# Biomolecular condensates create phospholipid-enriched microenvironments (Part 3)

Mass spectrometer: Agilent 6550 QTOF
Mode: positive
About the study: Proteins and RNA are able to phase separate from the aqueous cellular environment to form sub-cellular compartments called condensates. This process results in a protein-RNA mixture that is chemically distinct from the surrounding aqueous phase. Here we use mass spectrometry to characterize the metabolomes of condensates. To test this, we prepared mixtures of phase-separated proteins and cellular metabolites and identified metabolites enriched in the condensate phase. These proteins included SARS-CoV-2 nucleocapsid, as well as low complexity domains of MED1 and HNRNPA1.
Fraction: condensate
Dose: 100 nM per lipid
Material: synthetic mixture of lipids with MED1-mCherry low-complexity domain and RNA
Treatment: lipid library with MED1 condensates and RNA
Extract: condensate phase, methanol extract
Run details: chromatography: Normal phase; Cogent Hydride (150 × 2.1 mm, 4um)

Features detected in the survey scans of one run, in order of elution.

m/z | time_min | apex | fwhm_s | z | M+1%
116.070 | 10.23 | 2.6e4 | 7 | - | -
309.215 | 10.23 | 2.1e4 | 5 | - | -
213.193 | 10.23 | 2.0e4 | 6 | - | -
211.180 | 10.23 | 1.8e4 | 6 | - | -
187.071 | 10.25 | 2.3e4 | 8 | - | -
246.243 | 10.25 | 1.9e4 | 4 | - | -
167.154 | 10.27 | 2.3e4 | 7 | - | -
371.075 | 10.28 | 3.3e4 | 22 | - | -
170.092 | 10.28 | 1.9e4 | 5 | - | -
166.107 | 10.28 | 1.5e4 | 4 | - | -
318.299 | 10.28 | 1.4e4 | 4 | - | -
275.175 | 10.33 | 4.5e4 | 18 | - | -
182.190 | 10.35 | 3.1e4 | 9 | - | -
921.222 | 10.35 | 2.8e4 | 5 | - | -
342.264 | 10.35 | 2.6e4 | 9 | - | -
317.068 | 10.35 | 2.4e4 | 4 | - | -
899.248 | 10.37 | 3.9e4 | 9 | 1 | 49
153.138 | 10.40 | 1.7e4 | 12 | - | -
229.155 | 10.42 | 1.9e4 | 8 | - | -
318.300 | 10.42 | 1.8e4 | 5 | - | -
233.113 | 10.45 | 2.1e4 | 16 | - | -
185.164 | 10.46 | 2.7e4 | 10 | - | -
222.114 | 10.48 | 3.0e4 | 7 | - | -
222.148 | 10.48 | 2.8e4 | 10 | - | -
666.391 | 10.48 | 2.7e4 | 6 | - | -
249.108 | 10.48 | 2.4e4 | 4 | - | -
323.135 | 10.48 | 2.2e4 | 5 | - | -
187.071 | 10.48 | 2.1e4 | 6 | - | -
139.123 | 10.50 | 4.8e4 | 12 | - | -
143.081 | 10.50 | 3.0e4 | 21 | - | -
302.196 | 10.50 | 2.0e4 | 4 | - | -
171.149 | 10.52 | 4.1e4 | 6 | - | -
254.222 | 10.52 | 2.7e4 | 5 | - | -
253.191 | 10.53 | 4.2e4 | 5 | - | -
299.106 | 10.53 | 3.5e4 | 7 | - | -
240.207 | 10.53 | 2.6e4 | 4 | - | -
125.107 | 10.55 | 4.5e4 | 10 | - | -
268.238 | 10.55 | 3.8e4 | 9 | - | -
239.211 | 10.55 | 2.4e4 | 4 | - | -
111.092 | 10.56 | 4.2e4 | 5 | - | -
450.379 | 10.58 | 3.8e4 | 6 | - | -
369.241 | 10.60 | 3.7e4 | 14 | - | -
368.255 | 10.60 | 3.6e4 | 13 | - | -
661.083 | 10.61 | 4.8e4 | 8 | - | -
383.254 | 10.61 | 4.5e4 | 15 | - | -
198.160 | 10.61 | 3.1e4 | 4 | - | -
645.118 | 10.63 | 3.3e4 | 5 | - | -
371.076 | 10.78 | 3.4e4 | 14 | - | -
217.082 | 10.98 | 2.4e4 | 4 | - | -
548.347 | 11.01 | 1.6e4 | 5 | - | -
143.082 | 11.04 | 2.0e4 | 236 | - | -
238.115 | 11.04 | 1.2e4 | 10 | - | -
570.360 | 11.18 | 2.9e4 | 15 | 2 | 58
279.207 | 11.18 | 1.7e4 | 17 | - | -
201.087 | 11.19 | 1.8e4 | 150 | - | -
176.139 | 11.21 | 2.1e4 | 37 | - | -
60.044 | 11.21 | 1.5e4 | 161 | - | -
178.107 | 11.24 | 2.3e4 | 9 | - | -
353.234 | 11.24 | 1.0e4 | 5 | - | -
119.089 | 11.29 | 1.5e4 | 34 | - | -
191.103 | 11.38 | 4.0e4 | 10 | - | -
592.374 | 11.39 | 3.6e4 | 16 | 2 | 58
156.077 | 11.47 | 2.2e4 | 8 | - | -
576.351 | 11.47 | 1.1e4 | 5 | - | -
473.265 | 11.54 | 1.8e4 | 154 | - | -
614.386 | 11.61 | 3.7e4 | 16 | 2 | 63
215.150 | 11.74 | 2.9e4 | 14 | - | -
370.163 | 11.76 | 2.4e4 | 10 | - | -
291.266 | 11.79 | 9.0e3 | 7 | - | -
636.399 | 11.82 | 3.2e4 | 16 | 2 | 74
279.206 | 11.82 | 1.7e4 | 139 | - | -
412.281 | 11.86 | 2.3e4 | 146 | - | -
278.193 | 11.87 | 2.5e4 | 63 | - | -
201.135 | 11.87 | 1.6e4 | 13 | - | -
420.332 | 11.87 | 9.2e3 | 6 | - | -
236.151 | 11.92 | 1.6e4 | 9 | - | -
247.167 | 11.99 | 1.9e4 | 41 | - | -
366.170 | 12.00 | 4.6e4 | 143 | - | -
190.091 | 12.00 | 1.4e4 | 31 | - | -
353.156 | 12.02 | 9.9e3 | 13 | - | -
658.412 | 12.04 | 2.7e4 | 17 | 2 | 70
247.140 | 12.04 | 1.1e4 | 10 | - | -
60.062 | 12.04 | 9.4e3 | 9 | - | -
367.094 | 12.05 | 3.3e4 | 134 | - | -
102.055 | 12.05 | 2.7e4 | 11 | - | -
461.359 | 12.05 | 1.5e4 | 139 | - | -
131.081 | 12.07 | 2.5e4 | 128 | - | -
159.077 | 12.07 | 2.0e4 | 18 | - | -
343.111 | 12.09 | 1.8e4 | 156 | - | -
379.183 | 12.09 | 1.5e4 | 91 | - | -
173.092 | 12.14 | 4.1e4 | 137 | - | -
186.088 | 12.15 | 2.2e4 | 17 | - | -
282.229 | 12.25 | 3.6e4 | 13 | - | -
384.257 | 12.25 | 3.2e4 | 182 | - | -
183.149 | 12.25 | 3.1e4 | 13 | - | -
680.426 | 12.25 | 2.4e4 | 18 | 2 | 65
353.235 | 12.27 | 1.2e4 | 130 | - | -
212.176 | 12.27 | 1.1e4 | 7 | - | -
323.183 | 12.29 | 1.2e4 | 28 | - | -
371.253 | 12.32 | 1.6e4 | 156 | - | -
241.216 | 12.35 | 9.8e3 | 26 | - | -
334.223 | 12.37 | 1.8e4 | 9 | - | -
190.091 | 12.38 | 1.1e4 | 10 | - | -
184.134 | 12.42 | 3.0e4 | 11 | - | -
702.941 | 12.42 | 1.2e4 | 12 | - | -
283.203 | 12.43 | 4.2e4 | 175 | - | -
161.096 | 12.43 | 1.0e4 | 32 | - | -
420.332 | 12.45 | 1.0e4 | 78 | - | -
702.439 | 12.47 | 1.6e4 | 17 | - | -
922.010 | 12.47 | 1.1e4 | 52 | - | -
185.141 | 12.50 | 1.3e4 | 10 | - | -
209.154 | 12.50 | 1.0e4 | 26 | - | -
336.236 | 12.60 | 1.3e4 | 121 | - | -
309.206 | 12.62 | 1.1e4 | 14 | - | -
724.452 | 12.66 | 1.2e4 | 11 | 2 | 80
278.192 | 12.68 | 1.8e4 | 143 | - | -
157.108 | 12.77 | 1.7e4 | 10 | - | -
209.190 | 12.81 | 1.1e4 | 65 | - | -
171.126 | 12.83 | 1.6e4 | 10 | - | -
190.091 | 12.95 | 9.3e3 | 12 | - | -
138.091 | 13.01 | 1.3e4 | 111 | - | -
252.240 | 13.10 | 1.2e4 | 103 | - | -
263.236 | 13.11 | 1.3e4 | 121 | - | -
209.190 | 13.11 | 1.1e4 | 8 | - | -
291.266 | 13.13 | 1.2e4 | 96 | - | -
922.010 | 13.20 | 1.0e4 | 20 | - | -
161.096 | 13.43 | 1.3e4 | 45 | - | -
309.206 | 13.46 | 1.2e4 | 9 | - | -
209.154 | 13.53 | 1.1e4 | 39 | - | -
309.206 | 13.67 | 1.4e4 | 7 | - | -
233.114 | 13.67 | 1.4e4 | 169 | - | -
236.096 | 13.72 | 1.5e4 | 96 | - | -
203.105 | 13.81 | 2.4e4 | 323 | - | -
261.108 | 13.87 | 2.2e4 | 236 | - | -
279.206 | 14.11 | 1.4e4 | 25 | - | -
449.147 | 14.12 | 2.8e4 | 22 | - | -
83.060 | 14.12 | 1.3e4 | 13 | - | -
209.190 | 14.15 | 1.2e4 | 16 | - | -
425.277 | 14.15 | 8.8e3 | 8 | - | -
450.307 | 14.17 | 3.9e4 | 19 | - | -
555.318 | 14.17 | 1.2e4 | 16 | - | -
481.302 | 14.17 | 1.2e4 | 12 | - | -
365.255 | 14.19 | 4.4e4 | 22 | - | -
58.064 | 14.19 | 2.0e4 | 18 | - | -
449.277 | 14.19 | 1.8e4 | 18 | - | -
112.087 | 14.20 | 4.0e4 | 21 | - | -
263.236 | 14.20 | 1.3e4 | 22 | - | -
252.241 | 14.20 | 1.3e4 | 21 | - | -
42.032 | 14.22 | 2.8e4 | 21 | - | -
922.010 | 14.24 | 1.0e4 | 12 | - | -
366.258 | 14.24 | 8.4e3 | 8 | - | -
233.114 | 14.27 | 9.3e3 | 7 | - | -
235.170 | 14.30 | 1.6e4 | 214 | - | -
138.091 | 14.32 | 1.4e4 | 35 | - | -
279.160 | 14.72 | 1.7e4 | 204 | - | -
147.113 | 14.75 | 2.3e4 | 14 | - | -
323.135 | 14.85 | 3.1e4 | 334 | - | -
173.092 | 14.87 | 1.5e4 | 10 | - | -
371.075 | 15.06 | 3.8e4 | 252 | - | -
279.160 | 15.11 | 1.6e4 | 25 | - | -
279.160 | 15.49 | 1.6e4 | 18 | - | -
131.081 | 15.78 | 2.8e4 | 93 | - | -
119.082 | 15.81 | 2.9e4 | 12 | - | -
306.130 | 15.87 | 2.9e4 | 141 | - | -
261.109 | 16.54 | 1.0e4 | 21 | - | -
296.106 | 16.55 | 1.0e4 | 18 | - | -
630.156 | 16.62 | 8.2e3 | 22 | - | -
141.113 | 16.68 | 8.5e3 | 41 | - | -
318.088 | 16.68 | 6.8e3 | 23 | - | -
328.212 | 16.70 | 7.4e3 | 8 | - | -
629.153 | 16.72 | 3.1e4 | 48 | - | -
185.164 | 16.82 | 1.3e4 | 37 | - | -
241.216 | 16.83 | 7.9e3 | 144 | - | -
332.103 | 16.85 | 1.2e4 | 43 | - | -
173.091 | 16.85 | 8.0e3 | 131 | - | -
407.073 | 16.87 | 8.9e3 | 44 | - | -
652.137 | 16.88 | 6.1e3 | 59 | - | -
265.253 | 16.95 | 6.9e3 | 20 | - | -
205.086 | 16.95 | 5.9e3 | 11 | - | -
651.135 | 17.03 | 2.3e4 | 153 | - | -
291.262 | 17.03 | 6.8e3 | 14 | - | -
379.183 | 17.08 | 1.2e4 | 41 | - | -
412.281 | 17.10 | 1.3e4 | 58 | - | -
269.174 | 17.13 | 5.3e3 | 41 | - | -
328.112 | 17.15 | 1.6e4 | 59 | - | -
345.117 | 17.15 | 1.5e4 | 54 | - | -
341.200 | 17.18 | 5.5e3 | 33 | - | -
327.255 | 17.21 | 7.4e3 | 36 | - | -
60.044 | 17.21 | 5.3e3 | 95 | - | -
368.255 | 17.23 | 3.6e4 | 191 | - | -
385.303 | 17.28 | 4.0e3 | 59 | - | -
131.081 | 17.28 | 3.5e3 | 14 | - | -
411.286 | 17.31 | 6.6e3 | 107 | - | -
674.119 | 17.31 | 5.2e3 | 88 | - | -
283.263 | 17.31 | 5.2e3 | 34 | - | -
665.150 | 17.31 | 5.0e3 | 91 | - | -
249.146 | 17.33 | 3.4e3 | 5 | - | -
259.198 | 17.35 | 4.0e3 | 45 | - | -
368.096 | 17.36 | 7.6e3 | 115 | - | -
643.346 | 17.36 | 3.3e3 | 25 | - | -
682.064 | 17.38 | 6.9e3 | 33 | - | -
390.977 | 17.38 | 5.7e3 | 42 | - | -
638.100 | 17.38 | 3.9e3 | 24 | - | -
275.171 | 17.38 | 3.4e3 | 9 | - | -
271.199 | 17.38 | 2.9e3 | 23 | - | -
344.015 | 17.40 | 1.0e4 | 42 | - | -
355.293 | 17.40 | 4.8e3 | 17 | - | -
415.243 | 17.40 | 3.0e3 | 41 | - | -
339.225 | 17.41 | 4.1e3 | 28 | - | -
280.205 | 17.41 | 3.4e3 | 13 | - | -
748.483 | 17.41 | 2.8e3 | 69 | - | -
537.022 | 17.41 | 2.7e3 | 18 | - | -
1040.101 | 17.41 | 2.5e3 | 19 | - | -
660.082 | 17.45 | 5.8e3 | 30 | - | -
247.223 | 17.45 | 3.6e3 | 11 | - | -
208.170 | 17.46 | 3.0e3 | 73 | - | -
253.215 | 17.46 | 2.9e3 | 22 | - | -
428.285 | 17.46 | 2.5e3 | 32 | - | -
285.133 | 17.46 | 2.0e3 | 12 | - | -
208.134 | 17.46 | 2.0e3 | 11 | - | -
704.046 | 17.48 | 7.5e3 | 40 | - | -
748.010 | 17.48 | 5.1e3 | 40 | - | -
296.212 | 17.48 | 4.2e3 | 7 | - | -
211.132 | 17.48 | 3.3e3 | 72 | - | -
354.239 | 17.48 | 3.2e3 | 18 | - | -
292.191 | 17.48 | 2.5e3 | 22 | - | -
357.238 | 17.48 | 2.5e3 | 21 | - | -
179.143 | 17.48 | 1.9e3 | 9 | - | -
726.028 | 17.50 | 7.5e3 | 41 | - | -
302.020 | 17.50 | 6.5e3 | 36 | - | -
285.241 | 17.50 | 4.1e3 | 18 | - | -
345.239 | 17.50 | 2.8e3 | 38 | - | -
211.170 | 17.50 | 2.6e3 | 9 | - | -
278.265 | 17.50 | 2.6e3 | 10 | - | -
235.203 | 17.50 | 2.6e3 | 14 | - | -
382.242 | 17.50 | 2.3e3 | 35 | - | -
295.262 | 17.50 | 2.1e3 | 5 | - | -
324.189 | 17.50 | 1.7e3 | 11 | - | -
747.479 | 17.51 | 5.1e3 | 89 | - | -
357.273 | 17.51 | 3.8e3 | 21 | - | -
359.249 | 17.51 | 3.8e3 | 13 | - | -
369.997 | 17.51 | 3.1e3 | 23 | - | -
327.289 | 17.51 | 2.8e3 | 10 | - | -
230.176 | 17.51 | 2.7e3 | 36 | - | -
203.144 | 17.51 | 2.5e3 | 15 | - | -
300.253 | 17.51 | 1.8e3 | 5 | - | -
270.212 | 17.53 | 2.1e3 | 10 | - | -
299.227 | 17.55 | 5.7e3 | 25 | - | -
238.142 | 17.55 | 3.9e3 | 23 | - | -
273.221 | 17.55 | 2.6e3 | 14 | - | -
344.224 | 17.55 | 2.6e3 | 22 | - | -
292.921 | 17.55 | 2.1e3 | 5 | - | -
368.994 | 17.56 | 9.3e3 | 43 | - | -
324.002 | 17.56 | 3.5e3 | 33 | - | -
175.112 | 17.56 | 2.6e3 | 30 | - | -
137.096 | 17.56 | 2.6e3 | 13 | - | -
290.145 | 17.56 | 2.0e3 | 8 | - | -
210.157 | 17.56 | 2.0e3 | 6 | - | -
115.039 | 17.56 | 2.0e3 | 14 | - | -
389.974 | 17.58 | 3.5e4 | 44 | - | -
328.253 | 17.58 | 3.1e3 | 24 | - | -
331.042 | 17.58 | 2.3e3 | 10 | - | -
115.086 | 17.58 | 2.3e3 | 10 | - | -
385.340 | 17.58 | 2.1e3 | 22 | - | -
241.145 | 17.58 | 1.9e3 | 7 | - | -
397.266 | 17.58 | 1.8e3 | 18 | - | -
387.979 | 17.59 | 2.9e3 | 27 | - | -
155.107 | 17.59 | 2.4e3 | 17 | - | -
309.280 | 17.59 | 2.3e3 | 16 | - | -
123.081 | 17.59 | 2.1e3 | 12 | - | -
246.172 | 17.59 | 1.9e3 | 11 | - | -
243.936 | 17.59 | 1.9e3 | 7 | - | -
376.211 | 17.61 | 5.3e3 | 83 | - | -
253.107 | 17.61 | 3.5e3 | 21 | - | -
357.310 | 17.61 | 2.3e3 | 9 | - | -
102.091 | 17.61 | 2.1e3 | 13 | - | -
769.992 | 17.63 | 2.8e3 | 30 | - | -
264.244 | 17.63 | 2.7e3 | 45 | - | -
219.937 | 17.63 | 2.7e3 | 15 | - | -
314.270 | 17.63 | 2.2e3 | 16 | - | -
401.265 | 17.63 | 2.1e3 | 13 | - | -
507.943 | 17.64 | 6.9e3 | 44 | - | -
88.978 | 17.64 | 4.8e3 | 72 | - | -
474.268 | 17.64 | 3.3e3 | 71 | - | -
260.156 | 17.64 | 1.9e3 | 11 | - | -
331.258 | 17.64 | 1.9e3 | 12 | - | -
425.372 | 17.64 | 1.8e3 | 7 | - | -
365.996 | 17.66 | 5.1e3 | 33 | - | -
241.179 | 17.66 | 4.5e3 | 60 | - | -
185.157 | 17.66 | 4.2e3 | 22 | - | -
365.240 | 17.66 | 2.4e3 | 16 | - | -
318.916 | 17.66 | 2.1e3 | 7 | - | -
157.086 | 17.66 | 2.0e3 | 12 | - | -
335.181 | 17.68 | 9.4e3 | 32 | - | -
257.210 | 17.69 | 3.0e3 | 68 | - | -
211.170 | 17.69 | 2.6e3 | 7 | - | -
341.243 | 17.69 | 2.6e3 | 5 | - | -
134.100 | 17.69 | 2.4e3 | 11 | - | -
401.210 | 17.69 | 2.2e3 | 26 | - | -
220.934 | 17.69 | 2.0e3 | 6 | - | -
387.282 | 17.69 | 1.9e3 | 7 | - | -
239.199 | 17.71 | 3.0e3 | 20 | - | -
286.208 | 17.71 | 2.5e3 | 30 | - | -
181.123 | 17.71 | 2.3e3 | 20 | - | -
256.264 | 17.73 | 2.1e3 | 12 | - | -
473.265 | 17.74 | 8.8e3 | 141 | - | -
301.213 | 17.74 | 5.0e3 | 5 | - | -
308.280 | 17.74 | 3.4e3 | 19 | - | -
331.220 | 17.74 | 2.7e3 | 15 | - | -
207.136 | 17.74 | 1.7e3 | 7 | - | -
133.097 | 17.76 | 2.5e4 | 23 | - | -
287.198 | 17.76 | 4.4e3 | 73 | - | -
313.148 | 17.76 | 3.2e3 | 10 | - | -
278.264 | 17.76 | 2.7e3 | 14 | - | -
111.054 | 17.76 | 2.3e3 | 7 | - | -
215.164 | 17.76 | 2.0e3 | 9 | - | -
245.183 | 17.76 | 2.0e3 | 16 | - | -
276.163 | 17.76 | 1.8e3 | 16 | - | -
457.042 | 17.78 | 4.5e3 | 64 | - | -
296.212 | 17.78 | 4.5e3 | 7 | - | -
355.293 | 17.78 | 4.4e3 | 33 | - | -
696.101 | 17.78 | 4.3e3 | 81 | - | -
355.224 | 17.78 | 3.2e3 | 30 | - | -
259.163 | 17.78 | 3.1e3 | 4 | - | -
314.239 | 17.78 | 2.9e3 | 41 | - | -
341.303 | 17.78 | 2.8e3 | 7 | - | -
239.089 | 17.78 | 2.6e3 | 20 | - | -
342.198 | 17.78 | 2.1e3 | 15 | - | -
398.165 | 17.78 | 2.0e3 | 10 | - | -
282.176 | 17.78 | 1.8e3 | 8 | - | -
366.097 | 17.79 | 2.6e3 | 13 | - | -
153.063 | 17.81 | 6.5e3 | 87 | - | -
292.920 | 17.81 | 3.2e3 | 58 | - | -
232.155 | 17.81 | 2.7e3 | 50 | - | -
256.999 | 17.81 | 2.1e3 | 29 | - | -
338.065 | 17.83 | 2.3e4 | 112 | 1 | 24
141.066 | 17.83 | 2.9e3 | 18 | - | -
235.202 | 17.83 | 2.5e3 | 11 | - | -
319.261 | 17.83 | 2.4e3 | 24 | - | -
155.078 | 17.83 | 2.1e3 | 7 | - | -
182.080 | 17.83 | 1.9e3 | 10 | - | -
159.001 | 17.84 | 8.3e3 | 62 | - | -
259.166 | 17.84 | 2.9e3 | 16 | - | -
189.000 | 17.84 | 2.5e3 | 7 | - | -
245.189 | 17.84 | 2.5e3 | 10 | - | -
262.146 | 17.84 | 1.8e3 | 8 | - | -
284.993 | 17.86 | 8.5e3 | 53 | - | -
343.224 | 17.86 | 8.2e3 | 16 | - | -
718.082 | 17.86 | 4.1e3 | 71 | - | -
360.046 | 17.88 | 1.3e4 | 96 | - | -
313.064 | 17.88 | 4.3e3 | 50 | - | -
335.131 | 17.88 | 4.2e3 | 11 | - | -
349.306 | 17.88 | 3.9e3 | 77 | - | -
271.200 | 17.88 | 3.4e3 | 14 | - | -
331.221 | 17.88 | 2.7e3 | 9 | - | -
341.020 | 17.88 | 2.5e3 | 24 | - | -
280.204 | 17.88 | 2.5e3 | 12 | - | -
246.172 | 17.88 | 2.3e3 | 14 | - | -
403.008 | 17.89 | 1.2e4 | 63 | - | -
479.024 | 17.89 | 5.2e3 | 58 | - | -
148.116 | 17.89 | 4.2e3 | 30 | - | -
65.018 | 17.89 | 2.8e3 | 67 | - | -
308.301 | 17.89 | 2.7e3 | 38 | - | -
493.039 | 17.89 | 2.3e3 | 32 | - | -
292.961 | 17.89 | 2.3e3 | 12 | - | -
270.175 | 17.89 | 1.8e3 | 13 | - | -
296.107 | 17.89 | 1.7e3 | 10 | - | -
288.158 | 17.91 | 3.7e3 | 71 | - | -
199.134 | 17.91 | 2.7e3 | 26 | - | -
354.283 | 17.91 | 2.4e3 | 35 | - | -
179.143 | 17.91 | 2.1e3 | 29 | - | -
323.007 | 17.91 | 1.8e3 | 9 | - | -
761.044 | 17.93 | 6.6e3 | 66 | - | -
62.981 | 17.93 | 5.6e3 | 63 | - | -
382.028 | 17.93 | 5.5e3 | 78 | - | -
487.302 | 17.93 | 3.2e3 | 66 | - | -
189.087 | 17.93 | 1.8e3 | 12 | - | -
240.919 | 17.94 | 5.2e3 | 59 | - | -
731.096 | 17.94 | 3.9e3 | 70 | - | -
371.191 | 17.94 | 2.2e3 | 9 | - | -
231.137 | 17.94 | 2.1e3 | 7 | - | -
351.002 | 17.96 | 1.8e4 | 50 | - | -
187.999 | 17.96 | 1.0e4 | 61 | - | -
265.142 | 17.96 | 4.4e3 | 80 | - | -
501.006 | 17.96 | 4.3e3 | 63 | - | -
485.011 | 17.96 | 3.7e3 | 53 | - | -
289.249 | 17.96 | 3.5e3 | 9 | - | -
141.064 | 17.96 | 2.9e3 | 36 | - | -
344.225 | 17.96 | 2.8e3 | 18 | - | -
202.991 | 17.96 | 2.2e3 | 13 | - | -
260.161 | 17.96 | 2.0e3 | 11 | - | -
331.260 | 17.96 | 1.9e3 | 7 | - | -
270.143 | 17.96 | 1.9e3 | 9 | - | -
254.145 | 17.96 | 1.8e3 | 10 | - | -
673.116 | 17.98 | 1.8e4 | 142 | - | -
358.224 | 17.98 | 3.3e3 | 44 | - | -
357.237 | 17.98 | 2.4e3 | 18 | - | -
353.172 | 17.98 | 1.9e3 | 12 | - | -
425.290 | 17.99 | 1.3e4 | 129 | - | -
120.987 | 17.99 | 6.6e3 | 74 | - | -
